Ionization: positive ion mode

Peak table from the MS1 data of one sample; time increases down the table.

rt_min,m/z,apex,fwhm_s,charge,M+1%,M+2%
2.71,948.461,2.1e4,2,1,13,-
2.71,948.211,1.7e4,2,2,102,-
2.71,759.371,1.5e4,2,-,-,-
2.71,758.571,1.2e4,2,1,70,-
2.71,948.962,9.7e3,3,-,-,-
2.71,766.559,7.6e3,2,-,-,-
2.71,947.959,7.3e3,2,-,-,-
2.71,766.360,6.0e3,2,-,-,-
2.71,330.204,5.3e3,2,-,-,-
2.72,461.015,7.6e3,2,2,51,-
2.72,461.263,6.8e3,2,-,-,-
2.73,516.307,1.2e4,2,2,56,-
2.75,447.565,6.6e3,2,3,71,-
2.75,413.883,6.0e3,2,3,62,-
2.75,478.486,5.6e3,2,2,32,-
2.75,415.253,4.7e4,2,1,16,-
2.75,453.210,1.5e4,2,1,16,11
2.75,478.237,6.6e3,2,2,54,-
2.76,538.780,2.0e4,2,2,35,-
2.76,538.532,1.9e4,2,2,65,-
2.76,278.119,8.5e3,2,-,-,-
2.76,300.199,9.2e3,2,2,33,-
2.76,263.138,8.6e3,3,1,16,-
2.77,599.389,2.2e4,2,1,28,6
2.77,343.130,2.0e4,2,1,16,6
2.79,248.223,1.4e4,2,1,15,-
2.79,279.096,6.5e3,4,-,-,-
2.80,451.215,1.3e4,2,-,-,-
2.80,446.258,5.5e3,2,1,25,-
2.84,481.261,8.7e4,2,1,17,3
2.84,459.278,1.8e4,2,1,25,-
2.84,497.237,8.7e3,2,1,17,-
2.85,235.181,1.7e4,2,-,-,-
2.87,565.602,6.0e3,2,3,89,-
2.87,495.242,6.7e3,2,-,-,-
2.88,231.910,5.6e3,3,-,-,-
2.89,520.803,7.4e3,2,2,59,-
2.91,525.286,5.0e4,2,1,19,4
2.91,503.306,9.2e3,2,1,22,-
2.91,279.092,6.8e3,10,-,-,-
2.91,541.260,5.4e3,2,1,23,-
2.93,97.992,4.9e4,116,-,-,-
2.93,279.096,6.6e3,4,1,24,-
2.94,506.757,6.4e3,2,-,-,-
2.97,564.358,8.2e4,2,1,21,3
2.97,569.313,3.4e4,2,1,21,-
3.00,592.367,1.6e4,3,1,29,6
3.00,666.146,8.3e3,2,1,29,-
3.00,231.907,6.0e3,8,-,-,-
3.00,459.480,5.4e3,2,-,-,-
3.00,666.346,1.4e4,2,-,-,-
3.00,666.547,1.3e4,2,-,-,-
3.00,666.747,1.0e4,2,-,-,-
3.00,555.628,5.7e3,3,-,-,-
3.00,555.459,5.5e3,2,3,67,-
3.01,183.184,7.0e3,2,-,-,-
3.01,265.223,1.1e4,2,2,35,-
3.02,232.929,9.4e4,1,-,-,-
3.02,279.096,5.5e4,3,-,-,-
3.02,298.044,5.0e4,1,-,-,-
3.02,88.954,2.2e4,1,-,-,-
3.02,316.055,1.6e4,1,-,-,-
3.02,188.920,1.2e4,1,-,-,-
3.02,318.877,1.1e4,1,-,-,-
3.02,194.153,1.0e4,104,-,-,-
3.02,231.910,8.4e3,2,-,-,-
3.02,120.082,6.8e3,2,-,-,-
3.02,151.035,6.8e3,90,1,13,-
3.02,491.826,6.4e3,1,-,-,-
3.02,88.023,6.3e3,1,-,-,-
3.02,101.950,5.7e3,57,-,-,-
3.02,100.112,5.3e3,1,-,-,-
3.02,167.013,2.3e4,114,-,-,-
3.03,608.385,6.4e4,3,1,22,4
3.03,613.340,2.4e4,2,-,-,-
3.04,156.041,5.7e3,114,-,-,-
3.05,255.945,2.6e4,124,-,-,-
3.06,520.267,8.3e3,2,3,87,-
3.09,652.412,5.1e4,2,1,25,5
3.09,657.365,1.8e4,2,1,25,-
3.09,306.171,1.1e4,2,-,-,-
3.10,556.989,9.2e3,2,3,83,-
3.10,276.160,3.3e4,2,1,16,-
3.12,726.338,7.2e3,2,2,80,-
3.12,243.206,3.3e4,3,1,14,-
3.12,451.217,7.4e3,2,1,22,-
3.13,470.761,2.2e4,2,2,54,-
3.14,696.437,4.1e4,2,1,26,6
3.14,348.721,6.3e3,2,2,35,-
3.14,273.166,2.2e4,3,-,-,-
3.14,701.392,1.4e4,2,1,25,-
3.14,231.907,6.4e3,8,-,-,-
3.15,272.936,1.1e4,46,-,-,-
3.16,229.142,2.1e4,6,1,13,-
3.16,217.107,7.7e3,4,-,-,-
3.16,239.088,4.0e4,3,1,10,-
3.16,260.185,1.4e4,2,-,-,-
3.17,358.713,9.4e3,2,2,37,-
3.17,231.910,6.0e3,5,-,-,-
3.19,740.462,3.4e4,2,1,30,7
3.19,745.416,1.2e4,2,1,31,-
3.19,370.736,9.2e3,2,2,35,-
3.19,379.248,6.6e3,2,2,35,-
3.20,229.139,1.6e4,4,-,-,-
3.21,930.380,8.3e3,2,3,126,-
3.22,286.227,4.1e4,2,2,34,-
3.22,272.933,1.0e4,2,-,-,-
3.22,271.114,8.6e3,3,-,-,-
3.22,930.213,5.8e3,2,3,200,-
3.22,430.242,1.6e4,2,1,19,-
3.22,279.096,6.8e3,2,-,-,-
3.23,784.489,3.1e4,2,1,28,7
3.23,392.749,1.1e4,2,2,34,-
3.23,401.262,1.0e4,2,2,44,-
3.23,789.444,9.0e3,2,1,35,-
3.24,646.576,5.8e3,2,-,-,-
3.24,744.412,6.3e3,3,-,-,-
3.26,472.019,9.6e3,3,1,18,9
3.26,367.042,8.2e3,3,1,16,-
3.26,411.006,5.5e3,2,-,-,-
3.26,339.046,4.0e4,3,1,16,8
3.26,772.443,3.0e4,3,1,30,6
3.26,215.050,2.2e4,3,-,-,-
3.26,450.040,2.2e4,2,1,14,9
3.26,472.024,9.1e3,3,1,19,10
3.27,833.469,8.1e3,2,1,36,14
3.27,279.092,7.5e3,24,-,-,-
3.27,828.514,2.5e4,2,1,31,7
3.27,423.274,1.7e4,2,2,43,-
3.27,259.203,1.4e4,2,-,-,-
3.27,414.763,1.3e4,2,2,38,-
3.27,425.752,6.5e3,2,1,12,-
3.30,203.063,9.4e3,4,-,-,-
3.30,736.447,9.7e4,2,1,31,7
3.30,758.428,8.5e4,2,1,30,6
3.30,578.352,1.5e4,3,1,27,-
3.30,542.334,6.7e3,3,1,26,-
3.30,718.435,6.3e3,3,1,32,-
3.31,299.108,1.7e4,3,1,11,-
3.31,445.288,2.4e4,2,2,46,-
3.31,872.540,2.1e4,2,1,36,11
3.31,436.774,1.2e4,2,2,43,-
3.31,447.765,8.6e3,2,2,45,-
3.31,877.497,6.3e3,2,1,43,-
3.32,272.936,1.0e4,3,-,-,-
3.33,185.115,1.5e4,2,-,-,-
3.33,705.224,2.4e4,4,-,-,-
3.33,939.739,8.9e3,5,3,96,-
3.33,779.518,6.9e3,2,-,-,-
3.33,857.470,5.7e3,4,-,-,-
3.34,769.244,3.1e4,4,-,-,-
3.34,705.142,2.1e4,3,-,-,-
3.34,705.308,1.9e4,3,-,-,-
3.34,769.425,1.8e4,4,-,-,-
3.34,846.065,1.7e4,4,-,-,-
3.34,846.167,1.5e4,4,-,-,-
3.34,705.476,9.9e3,3,-,-,-
3.34,939.848,9.1e3,5,-,-,-
3.34,769.609,8.1e3,5,-,-,-
3.34,651.209,7.2e3,4,-,-,-
3.34,705.392,1.4e4,4,-,-,-
3.34,651.054,1.1e4,4,-,-,-
3.34,705.559,5.9e3,3,-,-,-
3.34,766.775,5.3e3,3,-,-,-
3.35,467.301,3.5e4,2,2,42,-
3.35,916.567,1.8e4,2,1,39,-
3.35,858.408,1.2e4,2,-,-,-
3.35,469.778,1.2e4,2,2,39,-
3.35,458.787,1.1e4,2,2,49,-
3.35,858.606,1.1e4,2,-,-,-
3.35,858.208,1.0e4,3,1,21,-
3.35,715.342,8.0e3,3,3,114,-
3.35,921.521,6.3e3,2,1,37,-
3.35,714.727,6.1e3,4,-,-,-
3.35,859.013,5.9e3,2,-,-,-
3.35,830.509,5.7e3,4,-,-,-
3.35,766.626,5.3e3,3,-,-,-
3.35,576.375,1.9e4,3,1,26,-
3.35,715.509,9.4e3,3,3,64,-
3.35,750.743,8.2e3,2,-,-,-
3.35,858.811,7.6e3,2,-,-,-
3.36,592.366,6.7e4,3,1,25,5
3.36,772.443,5.8e4,3,1,33,8
3.36,732.450,3.1e4,3,1,32,-
3.36,574.358,1.9e4,3,1,28,-
3.36,556.347,1.2e4,2,1,26,-
3.36,231.907,6.3e3,13,-,-,-
3.36,734.466,2.8e4,2,1,32,-
3.36,240.150,1.9e4,2,1,17,-
3.36,940.181,6.7e3,7,-,-,-
3.36,540.353,6.2e3,2,-,-,-
3.36,756.453,5.8e3,2,1,37,-
3.36,716.462,5.6e3,2,1,40,-
3.37,846.266,8.4e3,2,-,-,-
3.38,960.590,1.6e4,2,1,40,12
3.38,491.791,1.2e4,2,2,49,-
3.38,480.801,1.1e4,2,2,47,-
3.38,965.548,5.6e3,2,-,-,-
3.38,489.316,4.4e4,2,2,41,-
3.39,998.624,5.7e3,3,-,-,-
